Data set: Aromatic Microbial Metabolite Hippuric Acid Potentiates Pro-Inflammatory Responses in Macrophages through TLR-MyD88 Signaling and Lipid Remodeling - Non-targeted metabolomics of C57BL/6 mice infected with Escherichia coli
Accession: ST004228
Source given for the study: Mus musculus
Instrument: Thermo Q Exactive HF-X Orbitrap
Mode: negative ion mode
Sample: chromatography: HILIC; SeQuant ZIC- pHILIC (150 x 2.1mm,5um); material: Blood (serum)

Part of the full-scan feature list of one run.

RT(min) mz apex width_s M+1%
11.66 137.9866 1.2e5 54 -
11.68 98.9668 3.0e5 283 -
11.68 174.9651 2.8e5 21 -
11.68 724.8331 2.3e5 45 -
11.68 156.9511 1.4e5 12 -
11.68 350.9378 1.3e5 11 -
11.70 143.1077 5.1e6 30 -
11.70 94.9903 1.3e6 19 -
11.70 112.9855 6.9e5 378 -
11.70 325.8479 1.6e5 18 -
11.70 625.8570 1.1e5 11 -
11.72 115.0764 4.9e6 28 -
11.72 357.9101 2.0e5 185 -
11.72 381.2849 1.2e5 12 -
11.72 441.1121 1.1e5 10 -
11.72 178.0509 1.0e5 138 -
11.74 101.0608 5.1e6 17 -
11.74 171.1391 2.0e6 8 -
11.74 550.8311 8.9e5 231 10
11.74 344.8193 2.3e5 19 -
11.74 117.0920 2.3e5 144 -
11.74 155.1077 2.0e5 349 -
11.74 274.8916 9.9e4 7 -
11.74 227.0715 9.6e4 30 -
11.76 73.0295 2.4e6 7 -
11.76 315.8608 1.2e5 20 -
11.76 549.8485 1.1e5 20 -
11.76 381.7837 1.1e5 17 -
11.77 345.3180 2.0e5 17 -
11.77 326.3475 1.7e5 24 -
11.77 327.8443 1.5e5 25 -
11.79 344.3196 1.1e6 21 -
11.79 326.8455 7.2e5 21 24
11.79 343.8212 3.2e5 17 -
11.79 343.3219 3.1e5 18 -
11.79 432.3015 1.4e5 11 -
11.79 825.7678 1.3e5 19 -
11.79 394.8840 1.1e5 36 -
11.81 568.8415 1.1e5 50 -
11.81 520.2838 1.1e5 12 -
11.83 121.0294 4.1e6 10 -
11.83 174.9753 3.5e5 35 -
11.83 394.8373 2.8e5 66 -
11.83 364.8088 1.0e5 16 -
11.85 219.1755 5.0e6 24 -
11.85 84.0091 2.6e6 10 -
11.85 725.8126 2.1e5 6 -
11.89 94.9907 1.0e6 7 -
11.89 174.9612 9.9e5 41 -
11.89 475.8010 1.7e5 19 -
11.91 87.0451 3.8e6 85 -
11.91 478.8006 3.0e5 16 -
11.91 98.0247 1.9e5 193 -
11.91 238.1279 1.2e5 45 -
11.91 129.0193 1.2e5 29 -
11.92 121.0295 4.3e6 8 -
11.92 199.1703 9.1e5 743 -
11.92 158.8930 2.3e5 15 -
11.92 164.8954 2.1e5 15 -
11.92 476.7996 1.9e5 15 -
11.92 477.8013 1.6e5 11 -
11.92 302.8365 1.0e5 15 -
11.92 88.0040 1.0e5 57 -
11.94 157.1234 5.1e6 7 -
11.94 93.0346 5.0e6 9 -
11.94 129.0921 2.5e6 12 -
11.94 174.9523 1.0e6 41 -
11.94 160.8928 3.7e5 15 -
11.94 472.8020 2.3e5 14 -
11.94 161.8940 2.0e5 15 -
11.94 654.7654 1.5e5 12 -
11.94 474.8001 1.2e5 14 -
11.94 441.1121 1.0e5 21 -
11.96 162.8935 6.3e5 14 -
11.96 156.8949 2.9e5 15 -
11.96 480.8028 1.1e5 20 -
11.98 159.8939 3.7e5 16 -
12.00 174.9640 2.7e5 9 -
12.00 350.9332 2.6e5 23 -
12.00 156.9499 2.4e5 39 -
12.00 174.9991 1.0e5 42 -
12.00 549.8566 9.7e4 34 -
12.02 274.8914 1.3e5 10 -
12.04 84.0091 2.7e6 11 4
12.06 86.9747 3.6e6 11 -
12.06 196.9386 1.2e6 75 -
12.06 89.0244 1.1e6 9 -
12.07 101.0608 4.9e6 11 -
12.07 219.1755 4.7e6 12 -
12.07 73.0295 2.5e6 15 -
12.07 96.9600 6.1e5 87 -
12.07 748.7779 1.6e5 6 -
12.07 177.0919 1.5e5 243 -
12.09 74.9907 2.9e5 53 -
12.09 350.9108 2.3e5 24 -
12.09 348.8170 1.0e5 10 -
12.09 350.9384 9.9e4 17 -
12.11 564.8419 1.0e5 17 -
12.13 174.9664 1.3e5 29 -
12.13 183.1389 9.4e4 65 -
12.15 350.9083 2.8e5 72 -
12.17 101.0607 4.7e6 8 -
12.19 86.9747 3.1e6 8 -
12.19 649.8044 1.2e5 15 -
12.21 244.9081 2.8e5 233 -
12.23 84.0091 2.7e6 9 -
12.23 171.1391 2.0e6 43 -
12.23 174.9754 2.6e5 26 -
12.24 121.0294 4.3e6 26 -
12.24 156.9509 1.9e5 17 -
12.24 185.1183 1.3e5 76 -
12.24 257.8717 1.1e5 59 -
12.28 214.9367 1.8e6 29 -
12.28 68.7220 1.5e5 130 -
12.28 180.8999 1.1e5 18 -
12.30 272.8876 9.8e5 155 -
12.30 80.9651 2.6e5 39 -
12.30 68.7213 1.8e5 266 -
12.30 648.8188 9.4e4 23 -
12.32 275.8820 2.1e6 260 19
12.32 116.9285 1.9e6 20 -
12.32 178.8843 2.9e5 71 -
12.34 96.9696 2.5e6 11 -
12.34 256.8715 1.0e6 104 -
12.34 274.8732 1.8e5 62 -
12.36 86.9747 3.1e6 10 -
12.36 89.0244 1.0e6 15 -
12.36 432.8353 2.0e5 37 -
12.36 336.8453 1.5e5 15 -
12.36 241.8480 1.4e5 62 -
12.38 219.1755 4.8e6 18 -
12.38 276.8803 5.5e5 106 -
12.38 279.2330 5.3e5 10 -
12.38 281.2487 2.3e5 5 -
12.38 889.8044 1.3e5 14 -
12.38 119.0349 1.2e5 49 -
12.39 129.0921 2.7e6 20 -
12.39 327.8396 3.3e5 38 -
12.39 350.9327 2.1e5 12 -
12.39 549.8485 1.7e5 16 -
12.39 594.8380 1.2e5 38 -
12.43 327.3414 9.5e4 11 -
12.45 737.7871 1.2e5 40 -
12.47 450.8756 1.2e5 11 -
12.49 174.9611 7.1e5 45 -
12.49 350.9330 1.9e5 12 -
12.51 78.9588 1.9e6 7 -
12.53 129.0921 2.5e6 7 -
12.53 209.0092 2.1e5 9 -
12.53 156.9411 2.1e5 8 -
12.53 393.8763 1.2e5 17 -
12.55 101.0607 4.9e6 47 -
12.55 143.1077 4.6e6 11 -
12.55 84.0091 2.8e6 55 -
12.55 116.9285 1.7e6 17 -
12.55 174.9526 8.9e5 16 -
12.55 449.8875 1.1e5 43 -
12.55 470.8796 9.6e4 93 -
12.56 450.8462 2.7e5 127 -
12.56 174.9696 1.9e5 33 -
12.56 275.8852 1.4e5 8 -
12.56 226.8603 1.1e5 34 -
12.58 143.1076 4.8e6 3 -
12.58 274.8909 1.2e5 12 -
12.58 335.8487 1.1e5 56 -
12.58 890.7876 1.0e5 53 -
12.60 350.9331 2.3e5 23 -
12.60 461.8670 1.2e5 32 -
12.60 114.9340 9.5e4 28 -
12.62 174.9383 3.1e5 61 -
12.62 131.0349 1.1e5 59 -
12.66 758.7691 9.5e4 44 -
12.68 274.8910 1.2e5 17 -
12.68 746.8003 9.4e4 20 -
12.70 89.0244 1.0e6 12 -
12.70 374.8664 1.0e6 281 6
12.70 174.9521 8.5e5 30 -
12.70 436.8840 1.5e5 120 -
12.70 470.8544 1.3e5 15 -
12.71 157.1233 5.2e6 7 -
12.71 129.0920 2.4e6 24 -
12.71 174.9699 1.6e5 41 -
12.71 537.8697 1.2e5 7 -
12.71 74.0328 1.1e5 27 -
12.73 174.9751 3.0e5 54 -
12.77 121.0294 4.2e6 40 -
12.79 117.0556 9.7e4 44 -
12.85 281.2487 1.7e5 8 -
12.88 341.3186 9.5e4 17 -
12.94 116.9285 1.6e6 38 -
12.94 112.9372 6.3e5 15 -
12.94 91.0230 9.9e4 8 -
12.98 156.9498 2.0e5 76 -
12.98 350.9328 1.9e5 16 -
12.98 274.8912 1.1e5 14 -
13.00 174.9611 6.7e5 26 -
13.00 169.0983 1.8e5 16 -
13.00 637.8311 1.7e5 16 -
13.00 288.9014 1.1e5 15 -
13.02 342.3164 2.4e5 27 -
13.02 196.9761 1.9e5 10 -
13.02 610.7979 1.1e5 10 -
13.11 350.9332 1.9e5 19 -
13.15 93.0345 5.3e6 15 -
13.15 129.0920 2.4e6 10 -
13.15 96.9696 1.9e6 26 -
13.15 135.9450 1.5e5 76 -
13.15 127.0400 1.2e5 103 -
13.15 294.9156 1.2e5 80 -
13.15 350.9379 1.1e5 12 -
13.15 156.9513 1.0e5 18 -
13.17 78.9590 1.7e6 8 -
13.24 157.1233 5.1e6 6 -
13.32 120.9712 9.5e4 17 -
13.34 174.9522 7.4e5 20 -
13.34 350.9079 2.1e5 32 -
13.34 824.7829 1.3e5 8 -
13.35 78.9590 1.6e6 20 -
13.35 549.8485 1.5e5 17 -
13.35 251.1653 1.3e5 6 -
13.37 115.0764 4.6e6 5 -
13.37 143.1077 4.5e6 11 -
13.37 84.0091 2.8e6 14 -
13.37 129.0921 2.5e6 9 -
13.37 171.1391 2.0e6 229 -
13.37 107.0502 1.5e5 215 -
13.39 73.0295 2.5e6 24 -
13.39 174.9612 5.9e5 34 -
13.43 736.7994 1.3e5 12 -
13.43 125.0971 1.2e5 331 -
13.45 86.9747 2.2e6 16 -
13.47 572.8127 2.3e5 221 -
13.47 434.8331 2.1e5 124 -
13.49 138.0196 5.3e6 7 -
13.49 101.0607 4.8e6 34 -
13.49 115.0764 4.6e6 20 -
13.49 725.8132 1.6e5 18 -
13.51 143.1076 4.7e6 16 -
13.51 174.9626 2.9e5 19 -
13.51 350.9321 2.1e5 31 -
13.54 121.0294 4.2e6 28 -
13.54 129.0920 2.5e6 14 -
13.54 174.9379 2.5e5 60 -
13.54 394.8848 2.1e5 90 -
13.56 87.0451 3.4e6 29 -
13.56 84.0091 2.8e6 14 -
13.56 156.9421 1.9e5 17 -
13.56 350.9098 1.8e5 40 -
13.56 461.8668 1.1e5 11 -
13.58 116.9284 1.5e6 16 -
13.58 194.9058 1.3e6 91 -
13.60 157.1233 5.2e6 15 -
13.60 73.0294 2.6e6 8 -
13.60 86.9747 2.1e6 7 -
13.60 96.9696 2.0e6 7 -
13.60 281.2486 2.2e5 9 -
13.62 87.0451 3.4e6 5 -
13.62 78.9590 1.7e6 6 -
13.62 153.1124 2.2e5 14 -
13.62 212.9126 2.2e5 188 -
13.62 274.8909 1.1e5 28 -
13.62 130.0872 1.1e5 62 -
13.64 550.8526 1.1e5 6 -
13.69 350.9081 2.0e5 19 -
13.69 111.0199 1.0e5 47 -
13.71 196.9386 1.6e6 95 -
13.71 89.0244 1.1e6 70 -
13.73 157.1233 5.0e6 7 -
13.75 84.0090 2.6e6 3 -
13.75 80.9651 2.7e5 105 -
13.75 801.8222 1.1e5 11 -
13.77 143.1076 4.5e6 10 -
13.77 96.9696 1.6e6 10 -
13.77 78.9590 1.5e6 10 -
13.77 350.9080 2.0e5 99 -
13.79 901.7785 9.6e4 7 -
13.81 174.9750 2.6e5 27 -
13.81 174.9703 1.6e5 12 -
13.81 105.0192 1.5e5 304 -
13.84 87.0451 3.4e6 7 -
13.84 73.0294 2.4e6 20 -
13.84 78.9590 1.4e6 5 -
13.86 157.1233 5.3e6 12 -
13.90 101.0607 4.6e6 10 -
13.90 115.0764 4.5e6 26 -
13.90 129.0921 2.3e6 7 -
13.92 149.0606 1.2e5 19 -
13.94 86.9746 2.0e6 5 -
13.96 121.0294 4.1e6 10 -
13.96 214.9367 1.9e6 85 -
13.96 116.9284 1.7e6 12 -
13.96 350.9331 1.9e5 25 -
13.98 183.1125 1.1e6 6 -
13.98 93.0013 9.7e5 110 -
14.01 157.1233 5.3e6 8 -
14.01 129.0920 2.5e6 12 -
14.01 78.9590 1.6e6 17 -
14.03 143.1076 4.6e6 8 -
14.05 87.0451 3.5e6 43 -
14.05 174.9427 1.3e5 17 -
14.07 183.1125 1.9e6 9 -
14.07 116.9284 1.8e6 10 -
14.09 194.9058 1.6e6 14 -
14.09 138.0933 2.1e5 15 -
14.09 174.9636 1.9e5 21 -
14.11 535.0412 1.4e5 15 -
14.13 157.1233 5.3e6 10 -
14.13 84.0091 2.6e6 8 -
14.13 174.9522 6.5e5 28 -
14.13 711.0055 1.3e5 12 -
14.15 143.1076 4.7e6 11 -
14.15 388.8766 1.0e5 207 -
14.20 183.1126 1.9e6 11 -
14.20 295.0209 1.7e5 11 -
14.20 350.9329 1.7e5 15 -
14.24 115.0764 4.6e6 6 -
14.24 350.9326 1.9e5 34 -
14.26 73.0294 2.6e6 20 -
14.26 129.0921 2.6e6 15 -
14.26 214.9367 2.1e6 94 -
14.26 86.9747 2.0e6 12 -
14.26 96.9696 1.7e6 42 -
14.26 78.9590 1.5e6 29 -
14.28 84.0091 2.8e6 5 -
14.28 163.0734 1.4e5 77 -
14.31 101.0607 4.8e6 27 -
14.33 350.9108 1.9e5 8 -
14.35 93.0346 5.1e6 7 -
14.35 284.2677 1.0e5 20 -
14.37 414.8590 2.0e5 95 -
14.39 157.1233 5.2e6 11 -
14.39 392.8771 2.5e6 253 -
14.39 234.9235 2.2e6 119 -
14.39 196.9386 1.5e6 43 -
14.39 93.0013 1.0e6 5 -
14.39 252.9341 8.8e5 233 -
14.39 388.8678 2.3e5 199 -
14.39 549.8479 1.6e5 18 -
14.39 725.8116 1.4e5 17 -
14.41 116.9285 1.8e6 20 -
14.41 373.8906 1.6e5 119 -
14.43 93.0346 5.1e6 5 -
14.43 140.9611 6.9e5 16 -
14.43 174.9380 2.1e5 47 -
14.45 121.0295 3.9e6 10 -
14.45 84.0091 2.6e6 17 -
14.45 86.9747 1.9e6 8 -
14.45 564.8309 1.5e5 40 -
14.47 194.9058 1.7e6 31 -
14.47 582.8050 1.6e5 167 -
14.48 93.0345 5.2e6 7 -
14.48 129.0920 2.4e6 9 -
14.50 101.0607 4.3e6 7 -
14.52 235.9231 1.4e5 58 -
14.54 86.9747 1.9e6 7 -
14.54 330.9115 3.3e5 28 -
14.54 156.9514 1.0e5 16 -
14.56 121.0294 3.9e6 24 -
14.58 648.8184 1.4e5 6 -
14.58 449.8878 1.1e5 23 -
14.60 219.1754 4.4e6 229 -
14.60 129.0921 2.1e6 6 -
14.60 548.8546 8.0e5 279 -
14.60 406.8404 3.5e5 228 -
14.60 281.2486 1.8e5 10 -
14.60 165.0920 9.4e4 12 -
14.62 138.0196 5.2e6 12 -
14.62 101.0607 4.4e6 7 -
14.62 84.0091 2.5e6 16 -
14.62 350.9330 1.8e5 24 -
14.62 461.8669 1.3e5 8 -
14.62 350.9107 1.1e5 23 -
14.67 174.9703 1.4e5 31 -
14.69 143.1076 4.5e6 14 -
14.69 537.8698 1.4e5 47 -
14.71 157.1233 5.2e6 19 -
14.71 78.9590 1.4e6 10 -
14.73 725.8113 1.1e5 6 -
14.75 101.0607 4.5e6 12 -
14.75 174.9525 5.5e5 25 -
14.77 93.0345 5.1e6 10 -
14.77 550.8429 1.5e5 62 -
14.79 174.9524 5.6e5 15 -
14.79 74.9907 2.9e5 243 -
14.79 156.9422 1.8e5 35 -
14.82 86.9747 1.9e6 8 -
14.84 118.9181 3.0e5 132 -
14.86 430.8365 1.0e5 107 -
14.88 374.8875 1.7e5 96 -
14.90 138.0196 5.2e6 53 -
14.90 157.1233 5.1e6 28 -
14.90 101.0607 4.9e6 8 -
14.90 115.0764 4.5e6 23 -
14.90 87.0451 3.2e6 9 -
14.90 73.0294 2.5e6 21 -
14.90 350.9325 1.7e5 32 -
14.90 174.9478 1.3e5 8 -
14.90 274.8907 1.2e5 17 -
14.90 549.8560 1.2e5 17 -
14.90 428.8222 1.1e5 10 -
